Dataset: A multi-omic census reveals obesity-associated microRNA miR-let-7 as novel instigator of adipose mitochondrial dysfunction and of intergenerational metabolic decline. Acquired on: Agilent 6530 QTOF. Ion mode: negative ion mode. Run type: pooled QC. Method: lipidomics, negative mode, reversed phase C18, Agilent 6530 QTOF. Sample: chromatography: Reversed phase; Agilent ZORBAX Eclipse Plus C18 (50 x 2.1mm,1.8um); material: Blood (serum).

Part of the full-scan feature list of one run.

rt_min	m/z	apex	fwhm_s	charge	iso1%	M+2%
6.82	253.033	1.6e3	4	-	-	-
6.82	269.246	1.3e3	9	-	-	-
6.82	868.629	1.3e3	13	-	-	-
6.82	197.962	1.2e3	13	-	-	-
6.82	150.998	2.2e3	32	-	-	-
6.82	353.205	1.8e3	22	1	28	-
6.82	401.133	1.4e3	13	-	-	-
6.82	766.573	1.3e3	10	-	-	-
6.83	812.581	1.8e3	6	1	60	-
6.83	677.580	1.7e3	6	1	36	-
6.83	447.035	1.3e3	27	-	-	-
6.83	138.020	1.3e3	52	-	-	-
6.83	203.026	1.2e3	16	-	-	-
6.83	818.602	1.1e3	5	-	-	-
6.83	667.602	1.1e3	12	-	-	-
6.84	676.586	3.4e3	6	-	-	-
6.84	101.020	1.5e3	3	-	-	-
6.84	477.390	1.3e3	14	-	-	-
6.84	202.034	1.3e3	7	-	-	-
6.85	499.170	2.2e3	72	-	-	-
6.85	174.002	1.5e3	35	-	-	-
6.85	160.976	1.1e3	4	-	-	-
6.86	474.404	1.3e3	6	-	-	-
6.86	423.140	1.3e3	11	-	-	-
6.86	638.571	2.1e3	7	1	49	-
6.86	640.582	1.2e3	13	-	-	-
6.86	202.031	1.1e3	14	-	-	-
6.87	101.001	2.6e3	30	-	-	-
6.87	223.139	1.9e3	14	-	-	-
6.87	311.168	1.3e3	51	-	-	-
6.87	139.009	1.2e3	12	-	-	-
6.88	160.973	1.4e3	4	-	-	-
6.89	695.536	2.4e3	11	-	-	-
6.89	288.022	1.4e3	6	-	-	-
6.89	280.977	1.2e3	7	-	-	-
6.89	449.000	1.2e3	23	-	-	-
6.90	276.992	2.9e3	39	-	-	-
6.90	623.570	2.5e3	7	1	48	-
6.90	337.230	1.8e3	19	-	-	-
6.90	233.028	1.6e3	22	-	-	-
6.90	956.669	1.3e3	4	-	-	-
6.90	320.999	1.3e3	24	-	-	-
6.90	219.004	1.2e3	16	-	-	-
6.90	403.004	1.1e3	24	-	-	-
6.91	696.604	2.5e3	8	1	43	26
6.91	409.309	1.2e3	11	-	-	-
6.91	580.394	2.5e3	17	-	-	-
6.91	285.181	2.3e3	30	-	-	-
6.91	269.090	1.6e3	6	-	-	-
6.91	470.032	1.3e3	24	-	-	-
6.91	750.582	1.3e3	10	1	58	-
6.91	401.138	1.1e3	5	-	-	-
6.92	217.122	2.2e3	10	-	-	-
6.92	636.591	1.2e3	6	-	-	-
6.93	537.017	1.4e3	11	-	-	-
6.95	221.001	1.5e3	16	-	-	-
6.95	401.133	1.4e3	3	-	-	-
6.95	581.395	1.2e3	21	-	-	-
6.96	220.996	1.4e3	4	-	-	-
6.96	269.242	1.2e3	2	-	-	-
6.96	280.981	1.1e3	8	-	-	-
6.96	664.586	1.5e3	6	1	52	-
6.96	906.668	1.5e3	9	1	77	-
6.96	896.963	1.3e3	3	-	-	-
6.96	901.654	1.2e3	3	-	-	-
6.97	862.595	1.6e3	4	1	57	-
6.98	1173.760	2.8e3	6	1	81	-
6.98	940.648	1.6e3	9	-	-	-
6.99	941.688	3.0e3	9	-	-	-
6.99	900.653	2.3e3	4	1	53	-
6.99	841.635	2.3e3	6	-	-	-
6.99	910.659	2.2e3	8	1	73	-
6.99	946.656	1.6e3	8	1	56	-
7.00	883.664	1.4e3	11	-	-	-
7.00	1023.695	1.2e3	10	1	61	-
7.01	850.654	1.6e3	8	1	59	51
7.01	225.014	1.2e3	3	-	-	-
7.01	914.606	1.1e3	6	1	80	-
7.02	956.704	1.3e3	6	-	-	-
7.02	219.006	1.2e3	15	-	-	-
7.02	1007.681	1.1e3	7	-	-	-
7.03	901.681	1.2e3	5	-	-	-
7.03	169.061	1.1e3	8	-	-	-
7.04	882.660	1.9e3	13	-	-	-
7.04	225.017	1.2e3	3	-	-	-
7.05	890.670	3.2e3	6	1	57	-
7.05	376.104	1.1e3	3	-	-	-
7.06	936.674	1.4e3	8	-	-	-
7.06	966.648	1.1e3	3	-	-	-
7.06	754.577	2.0e3	7	-	-	-
7.06	867.651	1.6e3	9	-	-	-
7.06	885.581	1.2e3	6	-	-	-
7.07	269.092	1.5e3	8	-	-	-
7.08	179.060	1.3e3	4	-	-	-
7.09	721.544	2.2e3	6	1	46	-
7.09	884.580	2.1e3	7	-	-	-
7.09	223.139	1.9e3	4	-	-	-
7.09	269.246	1.4e3	8	-	-	-
7.09	677.523	1.3e3	3	-	-	-
7.09	181.072	1.1e3	2	-	-	-
